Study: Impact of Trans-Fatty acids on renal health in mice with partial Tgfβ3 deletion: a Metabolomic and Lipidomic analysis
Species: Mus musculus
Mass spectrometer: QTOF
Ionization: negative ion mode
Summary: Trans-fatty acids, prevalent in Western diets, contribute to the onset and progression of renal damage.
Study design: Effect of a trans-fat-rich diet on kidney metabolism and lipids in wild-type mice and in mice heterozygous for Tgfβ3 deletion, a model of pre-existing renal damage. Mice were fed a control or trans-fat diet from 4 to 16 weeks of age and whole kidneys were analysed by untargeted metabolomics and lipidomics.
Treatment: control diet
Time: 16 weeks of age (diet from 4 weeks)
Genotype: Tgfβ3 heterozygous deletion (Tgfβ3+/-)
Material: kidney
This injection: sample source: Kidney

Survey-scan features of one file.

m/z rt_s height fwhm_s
742.502 593 3.0e3 22
725.122 596 1.2e3 170
843.553 596 1.1e3 50
755.506 596 9.9e2 32
830.554 599 2.9e3 34
842.548 600 2.1e3 58
181.926 600 1.6e3 175
180.987 602 3.5e3 54
252.997 602 2.7e3 169
844.487 603 1.9e3 16
255.943 603 1.1e3 21
607.421 604 9.8e2 16
899.529 607 1.5e3 21
859.501 607 1.2e3 23
243.889 608 1.1e3 116
558.233 609 3.0e3 15
549.338 609 2.9e3 12
858.593 609 1.2e3 13
861.515 609 1.2e3 19
568.262 610 2.8e3 14
972.587 610 1.2e3 15
917.540 613 1.5e3 36
239.905 613 1.3e3 67
219.968 614 1.7e3 244
580.262 616 1.9e3 13
744.048 617 1.8e3 199
114.949 617 1.0e3 109
570.235 618 2.1e3 15
561.337 618 2.1e3 12
745.048 621 1.0e3 236
444.021 621 9.6e2 216
762.507 623 9.9e2 76
293.987 626 2.3e3 237
430.007 626 1.5e3 235
738.509 626 1.1e3 36
225.006 626 1.0e3 39
356.030 627 2.4e3 163
256.935 627 1.4e3 48
129.976 629 2.0e3 115
226.998 630 1.7e3 120
901.545 630 1.5e3 29
597.011 630 1.0e3 162
357.027 631 1.5e3 159
403.048 632 1.1e3 135
820.064 635 1.8e3 230
786.505 635 1.4e3 21
401.975 635 9.6e2 190
746.045 636 1.4e3 98
850.558 636 1.3e3 56
255.944 636 1.1e3 12
1084.662 636 1.0e3 12
800.136 637 1.2e3 216
752.487 639 2.0e3 13
255.011 640 3.3e3 196
1225.741 640 1.7e3 10
383.353 640 1.4e3 14
196.920 640 9.8e2 185
256.953 641 1.1e3 65
1271.747 642 1.1e3 11
449.971 643 1.8e3 158
394.892 643 1.1e3 154
732.562 643 1.1e3 14
868.569 644 2.3e3 71
430.048 644 9.8e2 141
282.011 645 1.5e3 159
804.518 645 1.3e3 14
778.564 645 1.1e3 13
577.085 647 1.2e3 162
843.547 647 9.7e2 44
742.502 648 3.1e3 18
98.939 648 1.5e3 110
193.030 648 9.6e2 117
801.136 649 1.1e3 179
110.976 650 1.2e3 5
117.931 651 1.5e3 73
756.517 652 1.1e3 38
876.604 653 3.8e3 14
719.534 654 2.7e3 23
459.004 654 2.6e3 231
788.523 654 1.2e3 61
742.544 655 2.7e3 14
352.860 655 1.9e3 137
990.598 655 1.5e3 13
168.989 655 1.0e3 12
294.994 656 4.0e3 241
740.488 657 3.8e3 18
503.067 657 1.4e3 162
301.932 657 1.4e3 155
805.525 657 9.5e2 40
330.031 658 1.1e3 156
262.859 658 1.1e3 101
225.006 658 9.9e2 75
840.537 659 1.2e3 28
1151.705 659 1.0e3 12
248.962 660 2.2e3 205
804.523 662 1.8e3 31
821.064 662 1.1e3 223
176.952 662 1.1e3 9
846.583 663 1.3e3 29
104.929 664 9.9e2 62
254.937 665 3.6e3 163
670.029 665 1.5e3 234
1068.668 667 2.7e3 12
523.989 667 1.3e3 135
1022.663 667 9.8e2 12
819.067 668 1.5e3 236
886.580 669 1.4e3 39
867.555 669 1.3e3 52
146.962 669 1.1e3 7
844.568 670 1.7e3 52
363.928 670 1.1e3 96
340.985 671 1.1e3 231
799.140 674 1.7e3 165
866.551 675 2.6e3 25
295.992 677 1.4e3 115
235.943 678 4.0e3 555
255.942 678 1.1e3 170
316.948 679 1.2e3 182
627.500 680 1.3e3 12
846.501 681 2.9e3 17
797.517 681 1.6e3 35
864.537 681 1.5e3 31
265.972 682 2.0e3 249
974.602 683 2.1e3 15
882.529 683 1.2e3 28
686.532 684 1.9e3 21
860.610 684 1.6e3 19
875.509 684 1.0e3 32
959.528 684 9.9e2 10
890.473 685 1.8e3 31
735.520 685 1.1e3 30
891.477 686 1.7e3 23
975.604 686 1.0e3 10
949.510 686 9.7e2 36
843.517 687 1.3e3 25
685.529 688 3.9e3 31
606.040 688 3.4e3 242
876.501 688 1.2e3 23
460.002 689 1.8e3 234
828.542 689 9.6e2 42
841.502 690 4.1e3 16
881.524 690 2.4e3 27
761.560 690 1.3e3 12
194.923 690 1.2e3 226
355.987 690 1.2e3 237
861.612 691 9.4e2 18
714.552 692 1.6e3 12
760.557 694 2.7e3 14
158.892 695 9.5e2 248
147.965 696 2.2e3 528
122.931 697 9.7e2 95
793.502 699 4.1e3 17
522.993 700 1.1e3 164
292.985 701 9.9e2 36
374.955 703 2.3e3 158
794.522 703 2.3e3 29
534.020 703 1.4e3 234
160.842 703 1.2e3 64
225.917 703 1.1e3 243
766.577 703 1.1e3 23
236.951 703 1.1e3 99
339.988 704 2.0e3 239
598.008 704 1.1e3 161
521.992 706 2.5e3 161
170.871 706 9.4e2 42
765.575 707 2.5e3 25
176.953 708 9.6e2 21
256.935 709 1.4e3 106
239.905 709 1.2e3 57
97.932 709 1.2e3 125
801.537 709 1.0e3 21
193.030 709 9.8e2 26
770.526 710 3.1e3 19
901.543 710 1.4e3 25
818.066 711 2.2e3 232
295.992 711 1.3e3 127
596.010 712 1.8e3 201
763.560 713 4.2e3 22
330.954 713 1.7e3 158
443.830 713 9.5e2 35
899.529 714 1.6e3 21
826.528 714 1.2e3 55
878.088 714 1.1e3 184
870.584 715 1.3e3 57
651.104 716 1.2e3 181
375.951 717 4.0e3 158
328.956 718 3.9e3 157
880.084 718 1.0e3 172
447.975 720 3.3e3 215
672.027 720 1.1e3 210
385.981 721 3.4e3 239
686.476 721 1.0e3 20
671.030 722 1.1e3 170
855.502 722 1.0e3 21
183.922 722 9.7e2 42
129.867 723 1.1e3 86
721.526 724 1.3e3 17
378.919 725 1.5e3 64
180.917 726 1.2e3 57
746.505 726 9.8e2 13
104.929 726 9.4e2 9
329.958 727 1.4e3 127
698.557 728 1.4e3 11
812.548 728 9.9e2 20
745.501 729 1.7e3 24
448.976 729 1.4e3 164
625.107 729 1.0e3 166
909.577 730 1.1e3 14
823.532 730 1.1e3 29
226.966 731 1.3e3 144
669.382 733 2.3e3 17
429.048 733 2.2e3 159
570.466 733 2.2e3 14
866.551 733 1.1e3 8
679.411 734 4.3e3 18
299.936 734 3.4e3 163
534.490 734 1.8e3 14
394.891 734 1.1e3 75
597.485 735 1.8e3 15
376.951 735 1.3e3 64
413.003 735 1.2e3 237
798.528 736 1.9e3 21
784.491 736 1.3e3 26
402.976 737 1.0e3 158
226.998 740 1.4e3 73
162.839 740 1.1e3 62
852.574 741 2.9e3 44
310.965 741 1.9e3 238
808.510 742 1.0e3 6
659.513 743 9.8e2 14
307.969 744 9.4e2 12
868.524 745 2.2e3 33
818.557 745 1.4e3 31
783.536 746 2.1e3 20
806.531 746 1.4e3 67
693.471 746 1.2e3 26
894.497 747 3.0e3 29
879.515 747 2.7e3 27
861.544 747 1.8e3 29
821.547 747 1.2e3 13
867.519 748 4.3e3 29
751.576 748 2.2e3 21
830.094 748 2.2e3 248
945.510 749 3.0e3 27
1019.512 749 2.0e3 32
253.919 749 2.0e3 104
847.489 749 1.9e3 29
805.525 749 1.7e3 19
1029.466 749 1.4e3 25
863.539 749 1.3e3 31
600.520 749 1.2e3 13
960.476 750 3.2e3 27
764.553 750 2.6e3 29
739.534 750 2.5e3 29
895.497 750 2.4e3 26
983.462 750 2.0e3 28
831.509 750 1.4e3 22
862.546 750 1.3e3 24
929.531 750 9.5e2 31
915.475 751 2.9e3 30
914.469 751 1.9e3 24
829.500 751 1.9e3 23
982.456 751 1.9e3 41
1450.134 751 1.4e3 16
842.495 751 1.4e3 26
1081.482 751 1.3e3 28
832.534 751 1.1e3 63
910.476 751 9.5e2 37
828.095 752 3.9e3 247
607.041 752 2.0e3 236
568.494 752 1.7e3 13
890.489 752 1.4e3 26
828.479 752 1.4e3 24
888.121 752 1.3e3 139
906.537 752 1.3e3 25
963.482 752 1.2e3 31
1050.442 752 1.1e3 46
935.501 752 1.1e3 30
220.976 753 3.6e3 249
946.506 753 2.2e3 30
807.510 753 1.9e3 30
1013.497 753 1.7e3 30
1028.461 753 1.5e3 28
256.953 753 1.1e3 57
837.536 753 9.4e2 18
680.058 754 3.0e3 243
754.077 754 2.8e3 250
843.515 754 2.1e3 28
916.480 754 1.3e3 32
1020.518 754 1.1e3 42
239.903 754 1.1e3 17
738.537 755 2.7e3 32
814.106 755 9.8e2 242
889.497 756 1.1e3 28
1051.449 757 1.2e3 36
199.900 761 2.1e3 93
804.480 763 2.9e3 20
226.999 764 1.1e3 38
822.538 765 2.3e3 14
256.953 765 9.7e2 57
795.520 766 2.0e3 21
533.022 766 2.0e3 240
102.934 766 1.8e3 144
805.518 767 1.2e3 26
310.931 767 1.1e3 63
872.468 767 1.1e3 25
264.966 768 4.1e3 254
805.485 768 1.5e3 10
794.534 768 1.3e3 17
823.543 768 1.0e3 24
166.994 769 1.1e3 123
868.564 770 1.1e3 9
256.935 771 1.1e3 60
796.528 772 1.2e3 20
370.003 774 2.1e3 239
281.983 774 1.0e3 43
805.508 775 9.9e2 6
950.507 776 2.6e3 17
818.516 776 1.7e3 37
980.441 776 1.1e3 21
1017.491 777 1.4e3 16
873.158 777 1.4e3 68
869.536 779 1.7e3 57
977.021 779 1.1e3 10
916.529 780 1.0e3 37
901.507 781 2.3e3 21
682.057 781 1.3e3 250
724.492 781 1.0e3 13
255.942 782 1.1e3 40
719.488 783 1.8e3 31
836.542 784 2.8e3 26
248.963 784 1.7e3 72
902.509 784 1.1e3 18
860.526 785 2.8e3 21
473.400 785 1.3e3 54
927.511 785 1.3e3 25
168.989 785 9.6e2 121
768.497 786 2.2e3 17
810.514 788 3.1e3 10
130.944 788 1.3e3 53
1051.943 788 9.9e2 239
993.491 789 1.9e3 16
854.495 791 3.7e3 20
694.482 791 3.0e3 14
957.443 791 1.2e3 19
352.855 792 1.5e3 17
841.525 792 1.2e3 29
932.437 792 1.1e3 21
812.542 794 2.0e3 29
110.982 795 1.6e3 80
327.184 795 1.4e3 99
140.900 795 1.1e3 93
892.533 796 1.5e3 20
176.951 796 9.6e2 39
892.086 797 2.1e3 85
807.512 797 1.2e3 9
811.556 797 1.2e3 9
875.149 797 1.1e3 74
942.546 798 3.7e3 22
818.567 798 1.3e3 13
832.503 799 1.3e3 14
1010.533 799 1.1e3 21
894.083 800 1.9e3 91
874.149 800 1.2e3 90
807.541 800 1.2e3 11
944.536 800 1.0e3 25
288.936 800 9.9e2 68
889.123 801 1.0e3 104
244.973 801 1.0e3 39
180.917 801 9.9e2 39
877.549 802 1.9e3 19
943.550 802 1.9e3 23
907.430 802 1.0e3 12
774.584 803 2.4e3 19
896.081 804 1.0e3 85
895.594 805 1.8e3 10
243.890 805 1.2e3 89
668.450 805 1.2e3 11
311.962 805 9.9e2 89
652.475 806 2.7e3 12
1011.534 806 1.2e3 24
626.474 806 1.1e3 13
679.432 807 1.3e3 12
774.516 807 1.2e3 15
661.370 808 2.0e3 12
749.415 808 1.1e3 12
821.538 808 1.1e3 54
823.566 808 1.1e3 15
962.132 808 9.7e2 54
651.501 809 1.7e3 11
820.548 809 1.5e3 13
585.519 809 1.2e3 12
907.533 811 3.4e3 14
822.560 811 1.7e3 17
194.989 811 9.5e2 13
1011.034 812 1.1e3 9
913.519 812 9.8e2 16
905.111 813 1.6e3 87
1112.729 813 1.2e3 10
952.104 813 9.9e2 59
